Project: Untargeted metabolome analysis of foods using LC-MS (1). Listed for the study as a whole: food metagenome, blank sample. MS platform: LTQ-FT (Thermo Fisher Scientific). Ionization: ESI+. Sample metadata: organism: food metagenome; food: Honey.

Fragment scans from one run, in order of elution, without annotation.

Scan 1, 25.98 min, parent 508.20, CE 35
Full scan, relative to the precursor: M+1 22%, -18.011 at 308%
166.045, 1000; 232.283, 37; 239.996, 31; 343.108, 118; 345.218, 39; 346.315, 25; 417.462, 53; 424.234, 108; 439.872, 21; 454.188, 51; 472.395, 29; 477.512, 38; 489.522, 62; 490.217, 491; 498.873, 75

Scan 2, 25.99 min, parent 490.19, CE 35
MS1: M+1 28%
310.189, 50; 328.166, 30; 406.146, 20; 454.297, 80; 472.226, 1000

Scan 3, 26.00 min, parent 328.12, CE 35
310.145, 1000

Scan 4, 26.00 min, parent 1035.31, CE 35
379.872, 715; 579.526, 1000; 712.712, 251; 713.718, 552; 972.801, 233

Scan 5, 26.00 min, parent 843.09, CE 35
336.846, 463; 465.160, 138; 483.973, 508; 516.285, 365; 551.367, 286; 569.413, 149; 663.649, 914; 692.185, 437; 700.487, 503; 724.135, 377; 799.167, 1000; 824.757, 614; 825.659, 643

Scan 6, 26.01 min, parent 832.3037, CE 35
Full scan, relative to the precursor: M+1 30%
310.333, 58; 355.286, 364; 481.936, 82; 538.238, 58; 713.499, 156; 813.879, 1000

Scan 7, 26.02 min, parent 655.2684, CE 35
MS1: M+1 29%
205.131, 122; 367.276, 92; 413.240, 223; 430.434, 87; 471.864, 63; 493.086, 532; 497.052, 149; 510.943, 84; 530.547, 249; 583.578, 87; 589.097, 309; 593.492, 291; 595.609, 126; 601.282, 155; 608.767, 122; 611.658, 122; 622.626, 308; 636.412, 176; 637.374, 1000; 638.666, 128; 643.361, 597; 646.705, 92

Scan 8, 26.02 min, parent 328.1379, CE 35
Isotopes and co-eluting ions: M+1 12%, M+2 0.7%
310.147, 88; 312.140, 1000

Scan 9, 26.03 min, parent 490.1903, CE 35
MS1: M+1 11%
310.080, 53; 328.184, 35; 454.283, 90; 472.210, 1000

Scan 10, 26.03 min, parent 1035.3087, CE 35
672.035, 1000

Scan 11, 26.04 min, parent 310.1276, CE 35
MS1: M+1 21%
120.032, 59; 121.087, 20; 132.064, 36; 166.034, 222; 167.127, 122; 178.026, 101; 179.129, 52; 264.169, 202; 265.217, 232; 282.102, 135; 283.177, 138; 292.174, 770; 293.157, 1000

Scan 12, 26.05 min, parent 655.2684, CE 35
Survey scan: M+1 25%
204.840, 160; 429.411, 171; 478.394, 287; 493.448, 443; 533.367, 138; 539.960, 169; 557.197, 362; 611.178, 593; 619.432, 527; 637.349, 1000; 638.986, 337

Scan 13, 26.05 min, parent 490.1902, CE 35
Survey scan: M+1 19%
310.265, 57; 328.162, 45; 454.202, 119; 472.276, 1000

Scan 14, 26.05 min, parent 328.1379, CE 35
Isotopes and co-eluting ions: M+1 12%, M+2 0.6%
310.243, 65; 312.174, 1000

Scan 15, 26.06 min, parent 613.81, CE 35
355.321, 290; 554.216, 1000; 575.305, 358

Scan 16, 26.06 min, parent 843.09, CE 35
286.291, 226; 330.898, 177; 490.971, 1000; 663.474, 190; 771.469, 146

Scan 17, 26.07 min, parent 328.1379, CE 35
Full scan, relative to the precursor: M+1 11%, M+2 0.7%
311.121, 1000

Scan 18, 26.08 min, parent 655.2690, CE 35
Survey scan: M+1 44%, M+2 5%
434.146, 873; 493.561, 769; 546.841, 419; 595.634, 553; 611.304, 1000; 619.138, 467; 637.179, 569; 641.635, 467

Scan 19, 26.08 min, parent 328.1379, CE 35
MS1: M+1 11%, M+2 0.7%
310.129, 90; 312.155, 1000

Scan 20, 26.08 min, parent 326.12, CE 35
149.051, 21; 170.986, 38; 188.157, 45; 216.955, 33; 228.172, 91; 233.029, 25; 247.125, 47; 268.149, 270; 269.210, 1000; 308.160, 37

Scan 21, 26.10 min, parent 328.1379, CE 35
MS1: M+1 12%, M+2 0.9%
311.111, 1000

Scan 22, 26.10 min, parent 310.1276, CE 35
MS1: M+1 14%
119.994, 34; 132.020, 24; 166.067, 186; 177.993, 84; 264.116, 203; 282.063, 137; 292.144, 1000

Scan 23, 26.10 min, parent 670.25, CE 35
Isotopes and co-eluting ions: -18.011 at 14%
325.152, 616; 486.966, 46; 490.046, 181; 508.041, 1000; 591.519, 56; 610.061, 37; 624.405, 52; 628.306, 298; 642.415, 185; 652.047, 195

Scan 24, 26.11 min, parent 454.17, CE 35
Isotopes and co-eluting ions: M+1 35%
165.994, 1000; 216.911, 33; 258.041, 21; 270.809, 26; 274.076, 22; 275.006, 45; 289.022, 70; 328.046, 60; 418.160, 45; 426.365, 20; 431.204, 28; 435.706, 24; 436.427, 105; 441.983, 49

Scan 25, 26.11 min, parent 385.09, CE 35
222.059, 26; 223.145, 31; 258.999, 101; 265.069, 33; 276.948, 427; 295.043, 831; 307.069, 67; 312.985, 24; 318.875, 43; 324.974, 755; 330.862, 27; 336.770, 58; 337.370, 28; 348.391, 60; 349.087, 503; 366.392, 86; 367.056, 1000

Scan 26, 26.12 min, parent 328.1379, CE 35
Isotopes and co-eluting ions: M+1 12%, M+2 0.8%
311.154, 1000

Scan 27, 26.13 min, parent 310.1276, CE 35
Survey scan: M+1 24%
119.997, 46; 132.059, 34; 166.029, 184; 178.033, 90; 264.136, 200; 282.157, 159; 292.137, 1000

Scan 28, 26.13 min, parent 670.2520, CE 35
270.740, 21; 288.935, 171; 306.798, 21; 308.375, 37; 324.944, 730; 328.005, 240; 342.789, 75; 374.950, 58; 381.997, 27; 435.728, 40; 442.257, 130; 450.540, 66; 453.836, 139; 460.104, 211; 472.277, 122; 485.966, 70; 486.721, 35; 490.223, 206; 492.390, 27; 508.026, 1000; 536.526, 51; 556.297, 49; 573.862, 28; 634.367, 71; 642.261, 196; 646.879, 25; 651.378, 49; 652.116, 387

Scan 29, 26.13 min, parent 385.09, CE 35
166.092, 46; 223.154, 21; 235.019, 31; 252.161, 24; 258.968, 77; 264.826, 96; 276.911, 415; 294.891, 971; 307.093, 119; 313.247, 20; 319.107, 30; 325.023, 929; 331.010, 84; 336.924, 107; 349.035, 346; 367.154, 1000; 375.848, 64

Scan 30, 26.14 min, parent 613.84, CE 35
271.046, 102; 290.225, 72; 354.999, 73; 370.300, 23; 385.773, 81; 397.211, 60; 423.214, 173; 426.506, 50; 431.172, 70; 433.280, 37; 444.062, 36; 450.181, 104; 453.254, 48; 458.075, 146; 467.675, 117; 474.348, 63; 484.353, 106; 485.182, 99; 523.644, 386; 552.077, 58; 553.513, 28; 554.340, 153; 558.573, 26; 559.376, 32; 568.306, 155; 577.358, 453; 578.418, 238; 579.855, 21; 581.778, 48; 586.304, 274; 595.133, 480; 596.270, 1000

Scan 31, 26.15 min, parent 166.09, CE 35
119.958, 1000; 148.960, 80

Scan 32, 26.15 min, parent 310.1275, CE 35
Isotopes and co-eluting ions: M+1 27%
120.015, 37; 132.042, 26; 166.067, 180; 178.095, 81; 264.160, 258; 282.125, 148; 292.138, 1000

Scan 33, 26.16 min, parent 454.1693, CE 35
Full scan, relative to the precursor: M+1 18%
166.028, 1000; 215.965, 23; 252.943, 39; 261.256, 25; 271.013, 135; 274.147, 25; 289.228, 112; 316.251, 21; 328.001, 136; 406.296, 21; 412.410, 40; 418.092, 49; 436.056, 183; 445.242, 28

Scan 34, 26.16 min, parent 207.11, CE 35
62.972, 23; 82.926, 35; 88.974, 163; 121.090, 35; 132.889, 308; 144.845, 480; 147.101, 165; 149.085, 32; 150.986, 849; 159.128, 22; 160.932, 245; 161.979, 30; 163.101, 194; 165.196, 101; 170.907, 88; 177.158, 156; 178.940, 404; 188.978, 1000; 190.233, 24

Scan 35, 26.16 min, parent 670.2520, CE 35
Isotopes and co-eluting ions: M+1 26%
244.174, 71; 258.870, 78; 271.173, 43; 288.801, 494; 307.222, 233; 325.018, 753; 328.087, 344; 342.970, 170; 486.832, 164; 506.950, 308; 507.990, 1000; 532.314, 77; 547.603, 145; 579.697, 430; 590.109, 128; 616.183, 204; 652.049, 176

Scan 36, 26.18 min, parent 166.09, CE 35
119.982, 1000; 148.996, 72

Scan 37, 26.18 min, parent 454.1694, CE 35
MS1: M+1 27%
146.965, 32; 166.069, 1000; 271.051, 70; 274.248, 35; 288.939, 175; 290.966, 24; 292.208, 37; 328.176, 122; 333.378, 25; 344.859, 21; 410.209, 23; 418.325, 78; 435.283, 71; 436.296, 91

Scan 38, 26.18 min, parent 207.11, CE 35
88.953, 167; 102.115, 30; 109.077, 46; 117.066, 85; 121.005, 35; 132.998, 459; 139.078, 30; 145.077, 346; 146.173, 44; 147.029, 142; 151.008, 886; 161.124, 350; 163.025, 78; 165.150, 182; 176.853, 92; 179.128, 247; 189.021, 1000; 190.058, 51; 191.214, 25; 198.135, 197

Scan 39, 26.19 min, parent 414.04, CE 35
166.100, 22; 173.125, 27; 249.044, 242; 282.260, 28; 294.041, 146; 298.834, 23; 305.897, 25; 323.997, 1000; 333.294, 27; 354.155, 59; 368.205, 33; 371.687, 23; 377.768, 46; 378.388, 52; 384.193, 34; 387.348, 31; 396.308, 160; 404.710, 22

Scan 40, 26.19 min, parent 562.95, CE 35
217.260, 134; 292.866, 98; 338.267, 129; 381.724, 673; 383.428, 192; 396.340, 326; 397.344, 568; 401.304, 533; 435.069, 338; 437.218, 266; 450.428, 308; 489.432, 98; 540.664, 975; 544.313, 1000; 545.132, 553
